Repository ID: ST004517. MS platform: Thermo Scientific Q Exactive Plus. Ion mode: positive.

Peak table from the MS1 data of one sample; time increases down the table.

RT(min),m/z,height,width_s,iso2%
0.84,97.4246,6.3e5,11,-
0.84,238.0921,6.2e5,6,-
0.84,163.0605,6.0e5,5,-
0.85,190.0708,2.8e6,4,-
0.85,138.0912,2.4e6,2,-
0.85,184.0604,1.6e6,4,-
0.85,273.1443,1.6e6,4,-
0.85,172.0968,1.6e6,4,-
0.85,334.1605,1.6e6,4,-
0.85,259.1288,1.5e6,3,-
0.85,236.1126,1.2e6,5,-
0.85,304.1502,1.1e6,4,-
0.85,189.0870,1.1e6,3,-
0.85,321.1657,1.0e6,3,-
0.85,311.1238,9.5e5,4,-
0.85,248.0762,9.0e5,4,-
0.85,362.1556,9.0e5,4,-
0.85,122.0963,8.9e5,3,-
0.85,297.1079,6.7e5,4,-
0.85,275.1598,6.7e5,6,-
0.90,260.0531,3.1e6,6,-
0.90,282.1910,2.0e6,3,-
0.90,175.0016,1.6e6,6,-
0.90,242.0425,1.3e6,7,-
0.90,173.1648,1.2e6,5,-
0.90,353.1916,1.0e6,5,-
0.90,291.0487,7.8e5,6,-
0.90,189.0524,7.5e5,5,-
0.90,268.1754,4.6e5,3,-
0.90,257.1166,4.2e5,3,-
0.90,255.0742,4.0e5,6,-
0.91,182.0297,3.4e6,6,17
0.91,151.0965,2.9e6,5,-
0.91,247.1113,2.8e6,6,-
0.91,187.0086,1.1e6,5,-
0.91,268.1403,1.1e6,4,-
0.91,296.1704,8.5e5,3,-
0.91,125.0428,7.7e5,5,-
0.91,233.0505,7.7e5,4,-
0.91,168.1231,7.0e5,5,-
0.91,268.0693,6.2e5,7,-
0.91,330.1658,6.0e5,6,-
0.91,293.1007,5.2e5,5,-
0.91,238.1185,4.9e5,7,-
0.91,362.1921,4.8e5,5,-
0.91,158.1177,4.5e5,6,-
0.91,321.0666,4.1e5,3,-
0.93,275.0073,3.5e6,5,-
0.93,377.0563,2.5e6,5,-
0.93,393.0337,2.0e6,5,-
0.93,277.0404,1.6e6,5,-
0.93,112.0318,1.5e6,5,-
0.93,129.0259,1.4e6,5,-
0.93,200.0403,1.3e6,6,-
0.93,120.0206,1.3e6,5,-
0.93,198.0073,1.2e6,5,-
0.93,117.5179,1.1e6,5,-
0.93,147.0127,9.6e5,5,-
0.93,108.5126,9.4e5,5,-
0.93,156.9807,9.0e5,5,-
0.93,300.0564,8.9e5,5,-
0.93,203.0314,7.0e5,5,-
0.93,173.1285,6.5e5,6,-
0.93,174.9915,5.7e5,5,-
0.93,223.0564,5.2e5,5,-
0.93,121.0370,3.8e5,5,-
0.94,101.0233,3.5e6,5,-
0.94,115.0388,4.2e5,7,-
0.94,182.1021,3.8e5,4,-
0.95,279.1008,1.1e6,9,-
0.95,191.0913,5.2e5,8,-
0.96,195.1227,2.1e6,9,-
0.96,213.9797,1.1e6,8,-
0.96,227.0030,4.6e5,9,-
0.98,243.1340,4.8e5,8,-
0.98,209.1020,4.0e5,7,-
1.00,103.0542,8.1e5,9,-
1.02,110.0200,5.2e5,10,-
1.03,254.1598,5.5e5,9,-
1.03,240.1805,4.7e5,11,-
1.04,98.5120,2.7e6,12,-
1.06,113.9637,1.7e6,17,-
1.12,172.9771,8.7e5,15,-
1.12,128.9507,4.4e5,18,-
1.24,141.9586,8.4e5,22,-
1.24,182.9852,5.1e5,20,-
1.24,99.0806,4.8e5,319,-
1.24,159.9692,5.3e5,12,-
1.25,121.0317,6.3e5,22,-
1.27,155.0814,3.6e6,2,-
1.27,186.0873,3.6e6,2,-
1.27,87.0264,3.0e6,2,-
1.27,188.0917,2.8e6,3,-
1.27,128.0706,2.7e6,3,-
1.27,136.0618,2.5e6,2,-
1.27,347.1449,2.3e6,2,-
1.27,128.1070,2.3e6,2,-
1.27,254.1247,2.1e6,2,-
1.27,186.0761,1.9e6,3,-
1.27,169.0356,1.8e6,2,-
1.27,294.1184,1.7e6,3,-
1.27,206.1024,1.7e6,2,-
1.27,272.1718,1.7e6,2,-
1.27,219.1340,1.7e6,2,-
1.27,245.0770,1.5e6,2,-
1.27,226.1187,1.5e6,2,-
1.27,276.1079,1.4e6,3,-
1.27,219.0976,1.4e6,3,-
1.27,154.0975,1.3e6,2,-
1.27,289.1393,1.3e6,2,-
1.27,277.1032,1.2e6,3,-
1.27,114.0549,1.2e6,5,-
1.27,218.1023,1.2e6,2,-
1.27,132.1132,1.1e6,2,-
1.27,119.0834,1.1e6,2,-
1.27,190.1073,1.1e6,3,-
1.27,112.0505,1.1e6,2,-
1.27,151.0554,1.0e6,2,-
1.27,189.0870,1.0e6,2,-
1.27,95.0603,1.0e6,3,-
1.27,158.0813,1.0e6,3,-
1.27,236.1130,1.0e6,2,-
1.27,85.0285,9.9e5,4,-
1.27,213.0871,9.4e5,2,-
1.27,172.0969,9.3e5,2,-
1.27,106.0487,9.3e5,3,-
1.27,246.1085,8.9e5,3,-
1.27,157.0607,8.9e5,2,-
1.27,290.1345,8.8e5,2,-
1.27,266.1245,8.7e5,2,-
1.27,233.1134,8.7e5,2,-
1.27,169.0974,8.6e5,2,-
1.27,216.0867,8.3e5,3,-
1.27,212.1030,8.0e5,3,-
1.27,277.1394,7.9e5,2,-
1.27,250.1286,7.9e5,2,-
1.27,320.1453,7.4e5,2,-
1.27,148.0967,7.1e5,2,-
1.27,81.0449,7.0e5,3,-
1.27,168.0656,6.8e5,2,-
1.27,110.0601,6.7e5,3,-
1.27,371.1011,6.7e5,9,-
1.27,335.1099,6.6e5,3,-
1.27,274.0924,6.5e5,2,-
1.27,278.1245,6.5e5,3,-
1.27,107.0703,6.4e5,4,-
1.27,131.0338,6.3e5,3,-
1.27,216.2073,6.1e5,2,-
1.27,222.1124,5.9e5,3,-
1.27,351.1764,5.8e5,2,-
1.27,163.0616,5.5e5,2,-
1.27,190.1265,5.3e5,2,-
1.27,170.0811,5.3e5,3,-
1.27,188.1280,5.3e5,3,-
1.27,112.0393,5.1e5,2,-
1.27,175.1078,4.9e5,2,-
1.27,138.0548,4.9e5,4,-
1.27,196.0605,4.8e5,3,-
1.27,206.0660,4.8e5,2,-
1.27,144.0655,4.7e5,5,-
1.27,176.1281,4.5e5,2,-
1.27,282.1194,4.3e5,3,-
1.27,193.0971,4.3e5,5,-
1.27,142.0499,4.3e5,3,-
1.27,256.0814,4.2e5,3,-
1.27,216.0980,4.0e5,2,-
1.27,162.1125,3.9e5,4,-
1.28,176.0918,9.4e5,3,-
1.28,162.0761,8.8e5,3,-
1.28,215.1027,8.4e5,3,-
1.28,213.1234,6.6e5,12,-
1.28,184.0604,6.1e5,3,-
1.28,144.1018,5.8e5,3,-
1.28,89.0598,5.8e5,15,-
1.28,258.1085,5.4e5,3,-
1.28,199.1076,4.3e5,4,-
1.28,248.1130,4.3e5,3,-
1.28,218.0847,3.9e5,3,-
1.29,188.1155,1.5e6,3,-
1.29,142.0863,1.0e6,5,-
1.29,375.2237,7.7e5,3,-
1.29,226.1074,7.5e5,3,-
1.32,168.0148,2.8e6,4,-
1.32,172.0605,7.7e5,6,-
1.32,150.9883,5.9e5,4,-
1.32,164.0567,5.8e5,4,-
1.33,318.1197,3.1e6,5,-
1.33,371.1448,2.7e6,4,-
1.33,385.1603,4.1e5,5,-
1.35,98.5120,1.9e6,11,-
1.35,158.9614,7.8e5,10,-
1.35,260.1970,5.9e5,4,-
1.36,95.0491,3.2e6,5,-
1.36,268.1041,2.5e6,4,-
1.36,233.1497,1.5e6,5,-
1.36,121.0648,1.4e6,5,-
1.36,329.1455,1.2e6,4,-
1.36,103.0542,9.7e5,16,-
1.36,107.0490,9.3e5,6,-
1.36,183.0782,7.6e5,5,-
1.36,137.0597,5.4e5,5,-
1.36,257.1496,5.1e5,4,-
1.36,248.1322,4.6e5,5,-
1.36,204.0633,4.3e5,5,-
1.36,118.0651,4.2e5,5,-
1.37,114.0914,3.2e6,5,-
1.37,205.1184,2.9e6,4,-
1.37,332.1354,8.6e5,4,-
1.37,131.0705,5.3e5,224,-
1.38,264.0901,9.4e5,5,-
1.38,272.1241,6.7e5,5,-
1.38,240.1806,6.6e5,9,-
1.38,254.1599,4.7e5,9,-
1.40,240.0867,8.1e5,5,-
1.40,142.1227,7.1e5,5,-
1.41,167.0897,1.8e6,21,-
1.42,232.1293,1.5e6,4,6
1.44,246.1449,9.1e5,5,-
1.44,475.1918,7.6e5,7,-
1.44,226.1187,6.0e5,5,-
1.44,256.0850,5.2e5,4,-
1.45,407.9983,9.6e5,8,-
1.45,252.1091,9.3e5,5,-
1.45,348.1765,6.1e5,4,-
1.45,226.1550,5.9e5,5,-
1.45,290.9798,4.7e5,8,-
1.46,86.0937,1.8e6,4,-
1.46,332.0740,7.1e5,6,-
1.46,609.2111,6.2e5,4,-
1.46,119.0340,6.1e5,5,-
1.46,138.0546,5.4e5,6,-
1.46,298.9876,4.4e5,8,-
1.46,94.0652,4.1e5,8,-
1.48,425.2126,2.6e6,5,-
1.48,132.0950,2.3e6,5,-
1.48,284.0988,1.9e6,5,-
1.48,316.1001,1.1e6,5,-
1.48,86.0928,8.8e5,5,-
1.48,132.0515,7.8e5,3,-
1.48,132.0917,6.8e5,6,-
1.48,132.0927,6.7e5,11,-
1.48,383.1480,6.2e5,9,-
1.48,468.2186,4.4e5,4,-
1.49,113.0345,2.7e6,5,-
1.49,213.9796,1.5e6,9,11
1.49,117.0546,6.5e5,5,-
1.49,115.0752,6.0e5,6,-
1.49,260.1968,5.9e5,5,-
1.49,306.2021,5.6e5,5,-
1.49,360.1764,3.9e5,5,-
1.50,129.1022,1.3e6,5,-
1.50,248.0765,1.1e6,5,-
1.50,269.0880,1.1e6,5,-
1.50,319.1134,1.0e6,5,-
1.50,198.0760,7.7e5,6,-
1.50,99.0441,5.0e5,10,-
1.50,132.1529,4.9e5,5,-
1.50,434.2128,4.5e5,5,-
1.50,157.0973,3.9e5,10,-
1.51,219.1339,2.6e6,5,-
1.51,84.0445,4.8e5,5,-
1.51,132.0659,4.0e5,6,-
1.53,334.1605,6.1e5,5,-
1.55,193.0971,7.8e5,6,-
1.55,327.0084,3.9e5,628,-
1.56,114.0913,3.5e6,12,-
1.56,186.0760,1.0e6,10,-
1.59,132.1100,1.2e6,7,-
1.59,230.1137,1.0e6,5,-
1.59,264.1442,5.3e5,8,-
1.60,217.1548,3.6e6,5,-
1.60,87.0935,6.5e5,5,-
1.62,261.1445,3.1e6,7,-
1.62,220.1181,1.1e6,25,-
1.62,263.1964,5.7e5,5,-
1.62,384.2226,4.3e5,5,-
1.63,86.1005,4.9e5,5,-
1.63,121.0318,4.8e5,68,-
1.66,153.0657,5.0e5,9,-
1.71,88.0758,3.4e6,16,-
1.71,188.0918,6.4e5,9,-
1.72,182.0674,3.7e6,7,-
1.72,146.0813,7.7e5,8,-
1.72,170.0748,4.5e5,6,-
1.72,429.1882,4.0e5,7,-
1.73,253.0932,1.1e6,11,-
1.75,184.0606,1.8e6,8,-
1.75,215.1393,7.9e5,7,-
1.78,190.1075,4.6e5,6,-
1.79,152.1072,1.0e6,6,-
1.79,254.1600,4.3e5,27,-
1.80,240.1808,5.4e5,27,-
1.81,196.1545,3.5e6,7,-
1.82,168.1232,1.2e6,8,-
1.85,182.1290,1.1e6,8,-
1.86,210.1338,6.8e5,7,-
1.90,434.1893,6.9e5,6,8
1.91,160.0759,3.2e6,8,-
1.92,227.1029,1.2e6,8,-
1.94,121.0649,1.6e6,15,-
1.94,138.0915,1.3e6,7,-
1.96,203.1393,5.7e5,8,-
1.96,285.0832,4.5e5,7,-
1.98,212.0556,1.1e6,7,-
2.07,204.0869,6.1e5,7,-
2.09,217.1550,1.5e6,10,-
2.10,118.0863,3.7e6,16,-
2.10,113.0599,5.4e5,473,-
2.12,353.1974,7.2e5,5,-
2.14,144.0480,2.6e6,7,-
2.22,101.0598,1.7e6,12,-
2.23,115.0391,4.5e5,13,-
2.32,217.1551,2.0e6,8,-
2.32,173.1288,9.3e5,9,-
2.36,297.1085,6.2e5,7,-
2.37,247.1292,1.8e6,9,-
2.45,311.1240,5.6e5,8,-
2.48,279.1012,1.6e6,7,5
2.48,109.1014,5.7e5,391,-
2.50,191.1181,5.4e5,7,-
2.51,173.1650,1.2e6,9,-
2.51,99.5123,4.1e5,65,-
2.54,216.1427,9.2e5,32,-
2.60,162.9985,4.4e5,338,-
2.62,127.0503,3.6e6,11,-
2.62,265.0798,6.6e5,9,-
2.62,243.0979,4.5e5,10,-
2.63,91.0542,1.0e6,13,-
2.63,408.1768,5.7e5,9,-
2.64,120.0765,9.9e5,8,-
2.65,257.0594,6.1e5,8,-
2.65,93.0700,5.2e5,8,-
2.67,131.0493,3.7e6,6,-
2.67,118.0654,5.3e5,12,26
2.68,118.0864,3.6e6,31,-
2.68,98.5121,2.7e6,3,-
2.68,107.0492,2.4e6,8,-
2.68,149.0600,2.3e6,10,-
2.68,91.0542,1.5e6,3,-
2.68,331.1655,1.2e6,7,-
2.68,158.9617,1.1e6,213,-
2.69,88.0759,2.6e6,3,-
2.69,167.0839,1.3e6,9,-
2.69,188.0682,6.0e5,6,-
2.69,93.0700,5.8e5,5,-
2.69,121.0782,5.7e5,9,-
2.69,550.1633,3.9e5,7,21
2.71,166.0938,2.5e6,7,39
2.71,121.0317,4.2e5,5,-
2.73,118.0865,3.6e6,58,-
2.74,219.1343,8.3e5,9,-
2.77,98.5121,2.5e6,415,-
2.79,139.9824,5.3e5,273,-
2.80,254.1603,9.7e5,15,-
2.83,191.0917,5.9e5,10,-
2.88,255.1456,1.1e6,14,-
2.88,238.1191,7.2e5,12,-
2.95,246.1454,5.7e5,8,-
2.98,159.9696,4.0e5,88,-
3.00,203.1396,1.2e6,7,-
3.01,154.0503,1.0e6,8,-
3.06,160.0973,4.4e5,12,-
3.09,115.0393,6.5e5,10,-
3.20,88.0760,2.3e6,6,-
3.20,233.1501,7.3e5,8,-
3.22,143.1183,9.0e5,8,-
3.22,219.1345,4.1e5,7,-
3.31,205.0976,1.2e6,84,-
3.31,188.0710,7.6e5,84,-
3.37,243.1345,2.2e6,8,-
3.39,212.1497,7.2e5,10,-
3.39,121.0320,4.0e5,91,-
3.51,254.1603,3.4e6,8,1
3.51,209.1025,1.3e6,8,-
3.63,91.0392,5.8e5,13,-
3.64,203.1395,1.2e6,7,-
3.68,231.1708,5.7e5,9,-
3.70,348.1771,7.2e5,7,-
3.70,233.1501,6.8e5,6,-
3.74,118.0864,2.9e6,7,-
3.78,247.1119,2.0e6,20,4
3.80,88.0760,2.4e6,37,-
3.89,162.0553,1.4e6,5,-
3.91,88.0759,2.5e6,7,-
3.91,261.1450,2.3e6,5,1
3.91,243.1344,7.0e5,5,-
3.99,196.1448,1.4e6,6,-
4.00,206.0452,4.0e5,4,-
4.01,218.1028,4.1e5,5,-
4.06,187.1444,2.6e6,7,-
4.06,231.1709,1.8e6,5,-
4.08,254.1504,1.1e6,5,-
4.08,224.1497,6.2e5,8,-
4.08,179.0918,4.8e5,6,-
4.09,88.0759,2.5e6,10,-
4.09,192.0692,6.5e5,5,-
4.13,271.1293,1.5e6,4,-
4.20,115.0756,1.2e6,6,-
4.23,362.1562,3.9e5,4,-
4.32,235.1180,1.9e6,4,-
